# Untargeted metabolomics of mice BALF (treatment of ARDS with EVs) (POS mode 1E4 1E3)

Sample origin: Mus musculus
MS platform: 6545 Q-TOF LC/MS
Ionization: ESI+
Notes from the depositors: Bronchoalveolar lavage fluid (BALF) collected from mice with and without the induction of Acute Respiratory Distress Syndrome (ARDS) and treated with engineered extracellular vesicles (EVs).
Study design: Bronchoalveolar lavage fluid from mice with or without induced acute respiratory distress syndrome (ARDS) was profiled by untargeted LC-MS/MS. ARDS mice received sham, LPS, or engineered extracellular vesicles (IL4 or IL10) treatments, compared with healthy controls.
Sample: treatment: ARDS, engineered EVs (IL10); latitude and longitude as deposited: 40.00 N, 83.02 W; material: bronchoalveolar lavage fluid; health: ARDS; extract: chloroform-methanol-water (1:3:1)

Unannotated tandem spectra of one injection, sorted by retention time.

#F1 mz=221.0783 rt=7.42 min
• 84.958 — 100
• 221.081 — 47
• 128.035 — 25
• 133.038 — 20
• 154.953 — 19
• 58.064 — 17
• 202.954 — 13
• 175.115 — 13
• 152.982 — 11
• 158.975 — 10
• 175.006 — 9
• 203.003 — 8
• 122.970 — 8
• 188.915 — 8
• 148.074 — 7
• 156.958 — 7
• 128.985 — 7
• 143.097 — 5

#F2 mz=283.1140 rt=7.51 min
• 209.077 — 100
• 283.118 — 77
• 151.033 — 76
• 232.952 — 57
• 246.894 — 44
• 237.005 — 40
• 157.899 — 40
• 265.852 — 35
• 111.001 — 34
• 214.965 — 34
• 223.142 — 31
• 204.904 — 30
• 149.053 — 30
• 124.923 — 29
• 251.056 — 25
• 258.062 — 19
• 69.067 — 18
• 179.088 — 15

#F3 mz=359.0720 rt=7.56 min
• 359.075 — 100
• 286.137 — 19
• 276.891 — 15
• 202.975 — 14
• 341.112 — 13
• 295.050 — 13
• 312.989 — 11
• 70.062 — 11
• 198.936 — 10
• 129.097 — 10
• 164.947 — 10
• 72.077 — 10
• 308.857 — 10
• 203.055 — 9
• 314.393 — 9
• 295.006 — 9
• 201.028 — 8
• 297.157 — 8

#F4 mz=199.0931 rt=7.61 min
• 199.093 — 100
• 180.973 — 9
• 183.099 — 5
• 166.998 — 4
• 180.946 — 3
• 99.044 — 3
• 166.954 — 2
• 136.005 — 2
• 157.912 — 2
• 150.960 — 2
• 163.020 — 2
• 155.069 — 1
• 188.156 — 1
• 148.925 — 1
• 196.154 — 1
• 75.918 — 1

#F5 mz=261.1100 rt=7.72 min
• 103.005 — 100
• 181.017 — 96
• 196.904 — 96
• 210.943 — 84
• 216.133 — 81
• 196.988 — 78
• 200.036 — 64
• 166.941 — 57
• 224.937 — 57
• 182.936 — 54
• 215.119 — 52
• 193.094 — 50
• 172.105 — 49
• 226.142 — 47
• 243.213 — 46
• 165.089 — 46
• 197.007 — 45
• 199.088 — 45

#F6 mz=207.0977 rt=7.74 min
• 104.109 — 100
• 84.960 — 63
• 98.908 — 52
• 162.123 — 51
• 138.088 — 49
• 68.980 — 47
• 190.049 — 47
• 174.968 — 40
• 171.013 — 32
• 132.027 — 31
• 137.097 — 31
• 134.098 — 29
• 146.095 — 28
• 185.072 — 27
• 128.968 — 24
• 156.971 — 24
• 161.107 — 24
• 178.082 — 24

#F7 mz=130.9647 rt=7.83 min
• 84.959 — 100
• 130.964 — 45
• 98.982 — 11
• 73.065 — 8
• 86.972 — 5

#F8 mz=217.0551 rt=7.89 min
• 185.006 — 100
• 84.958 — 58
• 184.975 — 56
• 184.932 — 46
• 74.931 — 39
• 198.936 — 35
• 152.974 — 33
• 172.052 — 30
• 198.989 — 27
• 102.968 — 27
• 188.915 — 23
• 198.960 — 18
• 172.132 — 17
• 152.940 — 16
• 199.007 — 14
• 155.054 — 9
• 140.141 — 8
• 199.896 — 6

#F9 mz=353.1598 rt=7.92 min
• 265.141 — 100
• 353.160 — 99
• 336.151 — 25
• 209.079 — 17
• 247.129 — 17
• 82.035 — 16
• 335.106 — 15
• 207.109 — 13
• 289.138 — 12
• 293.096 — 12
• 113.040 — 11
• 247.102 — 10
• 206.932 — 10
• 303.040 — 10
• 191.066 — 10
• 309.164 — 10
• 335.142 — 10
• 136.038 — 9

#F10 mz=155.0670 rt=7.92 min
• 95.008 — 100
• 90.902 — 58
• 123.003 — 44
• 90.979 — 42
• 76.998 — 29
• 92.992 — 27
• 136.930 — 21
• 122.927 — 20
• 96.993 — 13
• 110.094 — 12
• 55.017 — 11
• 58.953 — 11
• 64.995 — 11
• 118.918 — 10
• 124.965 — 9
• 84.959 — 9
• 62.981 — 9
• 90.945 — 8

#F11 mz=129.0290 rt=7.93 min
• 129.029 — 100
• 100.931 — 32
• 97.004 — 21
• 96.937 — 13
• 112.964 — 5
• 84.959 — 5
• 56.942 — 3
• 110.982 — 3
• 111.043 — 3
• 114.948 — 3
• 109.023 — 1

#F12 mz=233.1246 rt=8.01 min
• 187.893 — 100
• 77.035 — 99
• 182.970 — 87
• 233.124 — 87
• 200.938 — 83
• 184.933 — 70
• 215.939 — 65
• 136.930 — 60
• 189.018 — 54
• 145.014 — 43
• 187.117 — 35
• 168.946 — 28
• 195.038 — 14
• 140.922 — 13
• 184.964 — 8
• 130.938 — 5
